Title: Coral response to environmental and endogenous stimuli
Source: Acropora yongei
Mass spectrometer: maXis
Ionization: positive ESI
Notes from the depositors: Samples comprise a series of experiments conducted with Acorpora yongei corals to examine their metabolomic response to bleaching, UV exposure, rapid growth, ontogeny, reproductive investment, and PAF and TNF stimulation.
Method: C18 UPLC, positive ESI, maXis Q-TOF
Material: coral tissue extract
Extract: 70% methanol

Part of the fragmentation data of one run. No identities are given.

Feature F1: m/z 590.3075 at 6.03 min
# VS above 50% of base peak
146.982, 407.254, 531.248
# S 20-50%
349.277, 385.275, 405.300, 408.254, 532.255, 533.258
# M 5-20%
406.298

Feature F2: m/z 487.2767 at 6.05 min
# VS above 50% of base peak
107.970, 123.039, 213.034, 233.084, 237.093, 243.060, 261.109, 294.904, 329.099, 413.283

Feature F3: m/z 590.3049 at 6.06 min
# VS above 50% of base peak
184.072, 531.251
# S 20-50%
146.983, 283.103, 331.265, 385.268, 405.312, 406.307, 407.253, 532.244

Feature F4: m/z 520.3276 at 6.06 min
# VS above 50% of base peak
184.073
# S 20-50%
104.107
# M 5-20%
135.114, 213.101, 235.133, 267.109, 270.152, 337.279, 338.267, 520.327

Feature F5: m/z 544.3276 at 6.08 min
# VS above 50% of base peak
184.074
# S 20-50%
104.105
# M 5-20%
105.108, 124.997, 166.061, 185.078, 361.274, 451.487, 483.242, 526.333

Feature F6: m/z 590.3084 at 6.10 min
# VS above 50% of base peak
531.248
# S 20-50%
104.106, 532.251
# M 5-20%
146.984, 319.185, 407.257, 408.252, 507.251, 533.251, 590.316

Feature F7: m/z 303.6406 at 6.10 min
# VS above 50% of base peak
184.074
# S 20-50%
112.990, 162.947, 180.952, 210.970
# M 5-20%
104.108, 144.029, 158.035, 167.054, 240.095

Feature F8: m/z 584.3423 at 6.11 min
# VS above 50% of base peak
525.283
# S 20-50%
526.285
# M 5-20%
171.034, 185.077, 425.269, 481.258, 488.235, 503.185, 529.360, 562.370

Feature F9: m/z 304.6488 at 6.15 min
# VS above 50% of base peak
125.000, 184.074, 240.099
# S 20-50%
104.106, 112.988, 139.034, 147.033, 180.958, 268.135
# M 5-20%
111.077

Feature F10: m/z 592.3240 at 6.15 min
# VS above 50% of base peak
146.981
# S 20-50%
387.291, 409.272, 533.264
# M 5-20%
104.107, 165.151, 208.003, 410.286, 534.259, 535.268

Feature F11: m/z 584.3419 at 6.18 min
# VS above 50% of base peak
525.281
# S 20-50%
526.283
# M 5-20%
104.105, 226.948, 279.163, 335.196, 425.264, 481.257, 525.357, 527.288

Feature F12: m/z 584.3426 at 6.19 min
# VS above 50% of base peak
525.280, 526.287
# S 20-50%
481.258
# M 5-20%
139.005, 219.108, 425.270, 451.192, 527.289, 544.379, 562.386

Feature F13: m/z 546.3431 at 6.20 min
# VS above 50% of base peak
184.074
# M 5-20%
123.039, 132.992, 185.076, 263.130, 265.096, 363.297, 365.219, 431.240, 469.328

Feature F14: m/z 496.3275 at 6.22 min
# VS above 50% of base peak
184.075
# S 20-50%
104.107
# M 5-20%
185.078, 313.275, 478.325
# W below 5%
125.002, 156.038, 186.077, 235.143, 258.111

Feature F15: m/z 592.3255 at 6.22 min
# VS above 50% of base peak
104.107, 533.266
# S 20-50%
534.272, 535.264
# M 5-20%
146.982, 258.140, 298.924, 409.266, 489.229, 552.316

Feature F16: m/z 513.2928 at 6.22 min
# VS above 50% of base peak
513.300
# M 5-20%
207.104, 255.058, 271.056, 286.163, 339.961, 353.251, 383.201, 399.272, 453.291

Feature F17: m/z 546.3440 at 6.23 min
# VS above 50% of base peak
184.073
# S 20-50%
186.078, 255.083
# M 5-20%
180.110, 209.114, 222.043, 306.207, 336.159, 417.270, 447.260

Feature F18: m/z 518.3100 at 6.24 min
# VS above 50% of base peak
459.247
# S 20-50%
104.107, 313.273, 460.249
# M 5-20%
146.980, 291.146, 314.275, 336.253, 353.269, 415.221

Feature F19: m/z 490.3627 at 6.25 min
# VS above 50% of base peak
104.106
# S 20-50%
132.100, 178.107
# M 5-20%
105.109, 106.106, 135.119, 178.139, 305.163, 351.214, 443.224

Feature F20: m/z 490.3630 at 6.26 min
# VS above 50% of base peak
104.107, 132.102
# S 20-50%
322.840
# M 5-20%
105.113, 187.111, 252.145, 277.155, 307.239, 374.858, 472.282

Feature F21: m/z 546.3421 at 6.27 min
# VS above 50% of base peak
104.106, 184.073
# M 5-20%
119.091, 175.116, 237.143, 255.118, 258.108, 293.948, 457.294, 529.347

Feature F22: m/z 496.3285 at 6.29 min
# VS above 50% of base peak
184.074, 236.150
# S 20-50%
104.106
# M 5-20%
144.107, 185.075, 220.991, 258.110, 313.279, 314.276, 496.331

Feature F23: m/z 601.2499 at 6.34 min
# VS above 50% of base peak
115.075, 262.028, 307.019, 309.006, 345.019, 400.203, 475.227, 480.230, 501.187, 599.353

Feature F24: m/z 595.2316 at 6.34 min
# VS above 50% of base peak
153.048, 207.990, 264.969, 300.978, 314.036, 340.174, 365.204, 461.245, 550.237, 577.235

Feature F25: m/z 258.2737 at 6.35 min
# VS above 50% of base peak
118.921, 136.931
# S 20-50%
104.107, 154.941, 162.950
# M 5-20%
101.949, 102.929, 174.945, 195.946, 198.970

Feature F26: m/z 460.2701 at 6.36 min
# VS above 50% of base peak
176.992, 417.237
# S 20-50%
418.241
# M 5-20%
120.966, 145.998, 195.003, 266.287, 337.272, 399.229, 419.247

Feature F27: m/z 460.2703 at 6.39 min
# VS above 50% of base peak
176.992, 417.237
# S 20-50%
418.240
# M 5-20%
145.996, 158.982, 195.004, 266.277, 337.264, 419.247, 460.276

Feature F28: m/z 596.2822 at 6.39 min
# VS above 50% of base peak
207.999
# S 20-50%
389.305
# M 5-20%
120.967, 135.112, 146.984, 184.071, 209.000, 390.310, 509.261, 596.290

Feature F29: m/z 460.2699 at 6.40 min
# VS above 50% of base peak
176.993, 417.236
# M 5-20%
95.086, 118.919, 120.968, 337.273, 381.200, 393.159, 399.223, 418.237

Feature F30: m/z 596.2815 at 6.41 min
# VS above 50% of base peak
207.999, 389.305
# M 5-20%
120.965, 146.980, 209.000, 369.231, 390.310, 411.288, 509.266, 535.276
